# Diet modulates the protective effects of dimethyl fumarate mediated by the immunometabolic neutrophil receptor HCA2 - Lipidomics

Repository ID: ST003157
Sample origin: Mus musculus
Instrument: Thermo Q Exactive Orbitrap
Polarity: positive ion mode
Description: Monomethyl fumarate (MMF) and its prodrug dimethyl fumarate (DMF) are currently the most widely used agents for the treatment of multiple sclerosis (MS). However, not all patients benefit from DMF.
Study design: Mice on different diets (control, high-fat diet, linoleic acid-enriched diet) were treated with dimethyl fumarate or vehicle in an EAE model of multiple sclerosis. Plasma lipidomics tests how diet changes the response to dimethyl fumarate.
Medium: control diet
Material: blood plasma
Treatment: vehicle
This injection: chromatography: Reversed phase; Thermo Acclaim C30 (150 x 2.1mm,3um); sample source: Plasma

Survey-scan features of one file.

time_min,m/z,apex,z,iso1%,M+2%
12.47,800.539,8.2e5,1,62,-
12.47,1594.856,8.1e5,1,79,40
12.47,800.695,7.8e5,1,65,-
12.47,855.083,6.9e5,1,67,-
12.47,1134.436,6.4e5,3,124,-
12.47,878.356,4.7e5,2,65,-
12.47,1174.736,4.6e5,2,142,-
12.47,1135.440,4.0e5,-,-,-
12.47,867.348,3.9e5,-,-,-
12.47,859.666,3.6e5,-,-,-
12.47,890.659,3.1e5,-,-,-
12.47,889.864,2.9e5,-,-,-
12.47,664.458,2.9e5,-,-,-
12.47,932.500,2.7e5,-,-,-
12.47,1623.211,2.7e5,-,-,-
12.47,907.573,2.6e5,-,-,-
12.52,890.586,2.8e6,1,51,-
12.52,928.601,1.1e6,1,57,-
12.52,503.108,1.0e6,-,-,-
12.52,832.622,7.2e5,-,-,-
12.52,1030.701,5.2e5,3,123,-
12.52,1016.361,5.1e5,-,-,-
12.52,958.573,4.8e5,1,48,-
12.52,887.595,3.5e5,-,-,-
12.52,1032.711,3.5e5,-,-,-
12.56,1119.761,8.7e5,-,-,-
12.56,1001.685,5.6e5,1,78,-
12.56,867.598,4.1e5,-,-,-
12.56,1110.755,3.5e5,-,-,-
12.56,1139.767,2.9e5,-,-,-
12.56,826.565,2.5e5,-,-,-
12.61,766.611,3.9e6,1,51,10
12.61,875.624,6.9e5,-,-,-
12.61,1120.430,5.4e5,-,-,-
12.61,856.844,2.9e5,-,-,-
12.61,1096.414,2.8e5,-,-,-
12.66,862.631,8.2e6,1,53,-
12.66,807.635,7.7e6,1,52,13
12.66,848.652,4.7e6,1,53,15
12.66,884.614,1.5e6,1,53,-
12.66,761.922,1.3e6,-,-,-
12.66,934.690,8.8e5,-,-,-
12.66,870.635,7.8e5,1,70,-
12.66,1569.844,6.0e5,-,-,-
12.66,1135.780,4.3e5,-,-,-
12.72,1473.916,1.1e7,1,79,41
12.72,864.647,7.7e6,1,51,17
12.72,804.626,2.5e6,1,58,-
12.72,799.636,2.2e6,-,-,-
12.72,886.628,1.6e6,1,43,-
12.72,1120.094,8.7e5,-,-,-
12.72,1438.878,8.3e5,-,-,-
12.72,1002.021,7.6e5,-,-,-
12.72,1031.372,5.8e5,-,-,-
12.72,1017.031,5.5e5,-,-,-
12.72,1001.351,3.8e5,-,-,-
12.72,822.817,3.3e5,-,-,-
12.79,794.603,8.9e6,1,50,-
12.79,781.621,7.5e6,1,46,-
12.79,610.541,5.6e6,1,38,-
12.79,575.503,5.3e6,1,41,-
12.79,852.570,3.8e6,1,50,-
12.79,856.643,2.1e6,1,64,-
12.79,716.596,1.0e6,1,42,-
12.79,844.326,7.3e5,2,99,-
12.79,1136.114,3.7e5,-,-,-
12.79,1121.438,3.6e5,-,-,-
12.83,1403.105,8.6e6,1,86,41
12.83,728.559,8.1e6,1,49,-
12.83,1516.167,2.4e6,1,102,-
12.83,776.556,2.1e6,-,-,-
12.83,337.273,1.5e6,-,-,-
12.83,657.484,1.1e6,-,-,-
12.83,1546.177,7.9e5,-,-,-
12.83,1016.695,6.6e5,-,-,-
12.83,798.091,5.8e5,-,-,-
12.83,833.323,5.8e5,1,53,-
12.83,1525.194,5.2e5,1,123,-
12.83,1548.179,5.2e5,-,-,-
12.83,1401.153,5.0e5,-,-,-
12.83,972.336,4.4e5,-,-,-
12.83,1081.401,3.1e5,-,-,-
12.88,788.541,7.3e6,1,57,-
12.88,1550.209,5.9e6,1,95,49
12.88,826.571,5.5e6,1,49,17
12.88,1572.191,4.8e6,1,88,52
12.88,1542.182,4.7e6,1,92,48
12.88,613.555,4.4e6,1,56,10
12.88,619.529,3.1e6,-,-,-
12.88,788.519,2.6e6,1,50,-
12.88,1191.395,1.8e6,2,96,-
12.88,1564.164,1.7e6,1,86,-
12.88,1560.230,1.6e6,1,90,-
12.88,800.107,1.5e6,-,-,-
12.88,788.498,1.5e6,1,45,-
12.88,1582.209,1.5e6,1,76,75
12.88,1105.087,1.4e6,1,53,-
12.88,751.524,1.4e6,1,56,-
12.88,339.289,1.3e6,-,-,-
12.88,1090.076,1.2e6,3,117,-
12.88,868.555,1.1e6,1,62,48
12.88,1514.665,1.0e6,-,-,-
12.88,1587.142,9.7e5,-,-,-
12.88,1105.754,9.6e5,1,81,-
12.88,1595.249,9.2e5,-,-,-
12.88,1272.890,9.0e5,2,83,-
12.88,847.665,8.5e5,-,-,-
12.88,896.576,8.1e5,-,-,-
12.88,874.669,6.4e5,-,-,-
12.88,987.348,4.2e5,-,-,-
12.88,1096.745,3.7e5,-,-,-
12.88,256.300,3.1e5,-,-,-
12.94,826.631,6.8e6,1,51,15
12.94,1204.403,5.2e6,2,145,-
12.94,1600.291,4.9e6,1,82,-
12.94,1215.931,4.0e6,2,167,-
12.94,1666.193,3.3e6,1,101,54
12.94,1452.172,2.9e6,1,93,45
12.94,780.591,2.8e6,1,38,-
12.94,1598.711,2.4e6,1,77,-
12.94,990.704,2.0e6,1,56,-
12.94,1609.736,1.6e6,2,212,-
12.94,1238.397,1.6e6,2,125,-
12.94,822.124,1.6e6,1,55,-
12.94,850.627,1.5e6,1,48,-
12.94,892.603,1.4e6,1,54,-
12.94,1105.418,1.3e6,1,60,-
12.94,1588.231,1.1e6,1,79,-
12.94,1625.218,1.1e6,1,80,-
12.94,1193.410,1.0e6,2,105,-
12.94,1569.217,9.8e5,-,-,-
12.94,1632.704,9.8e5,-,-,-
12.94,799.607,9.5e5,-,-,-
12.94,1568.187,8.4e5,-,-,-
12.94,1092.085,7.9e5,-,-,-
12.94,1643.730,7.7e5,-,-,-
12.94,812.749,7.5e5,-,-,-
12.94,1091.416,7.3e5,-,-,-
12.94,845.088,7.2e5,2,60,-
12.94,1306.887,5.6e5,-,-,-
12.94,1596.191,4.8e5,-,-,-
12.94,1082.073,4.5e5,-,-,-
12.94,922.614,3.8e5,-,-,-
12.98,788.678,3.8e6,1,45,-
12.98,811.099,2.1e6,-,-,-
12.98,1689.247,1.9e6,1,96,-
12.98,1249.925,1.5e6,2,125,-
12.98,1621.764,1.3e6,1,100,-
12.98,1227.455,1.3e6,2,158,-
12.98,1644.321,1.3e6,1,124,-
12.98,1283.915,7.2e5,2,125,-
12.98,1318.411,7.0e5,-,-,-
12.98,1734.181,6.2e5,1,99,-
12.98,1067.064,4.1e5,-,-,-
12.98,1052.724,3.4e5,-,-,-
13.04,901.638,3.6e6,1,56,18
13.04,742.611,1.8e6,1,44,-
13.04,895.577,1.4e6,-,-,-
13.04,848.614,8.7e5,-,-,-
13.04,1075.398,6.8e5,3,221,-
13.04,918.621,4.1e5,-,-,-
13.04,960.593,3.7e5,-,-,-
13.04,817.678,3.5e5,-,-,-
13.04,1177.581,3.4e5,-,-,-
13.09,946.574,2.3e6,1,48,-
13.09,1014.562,1.2e6,1,47,-
13.09,969.625,1.0e6,1,50,-
13.09,1037.613,4.4e5,1,92,-
13.09,936.544,3.6e5,-,-,-
13.09,887.632,3.6e5,-,-,-
13.09,1030.698,3.2e5,-,-,-
13.09,811.309,2.6e5,-,-,-
13.14,1082.548,6.5e5,-,-,-
13.14,803.663,5.5e5,1,39,-
13.14,686.574,5.2e5,-,-,-
13.14,1592.243,5.1e5,-,-,-
13.14,1067.731,3.0e5,-,-,-
13.14,1092.422,2.8e5,-,-,-
13.19,691.529,1.1e6,1,47,-
13.19,1483.909,7.7e5,1,92,53
13.19,717.545,5.7e5,-,-,-
13.19,764.642,5.4e5,-,-,-
13.19,1504.888,5.3e5,1,81,82
13.19,929.733,5.2e5,-,-,-
13.19,1189.791,4.9e5,-,-,-
13.19,1499.932,4.8e5,1,70,101
13.19,720.555,3.0e5,-,-,-
13.19,833.324,2.8e5,-,-,-
13.19,880.628,2.7e5,-,-,-
13.24,730.576,7.5e6,1,49,11
13.24,589.556,2.8e6,1,40,11
13.24,1061.394,1.1e6,1,51,-
13.24,774.541,1.1e6,1,43,-
13.24,1060.723,9.0e5,1,98,-
13.24,1062.064,7.0e5,1,48,-
13.24,1076.739,5.8e5,-,-,-
13.24,884.576,5.6e5,-,-,-
13.24,663.574,5.0e5,1,39,-
13.24,734.606,5.0e5,-,-,-
13.24,1077.413,4.9e5,-,-,-
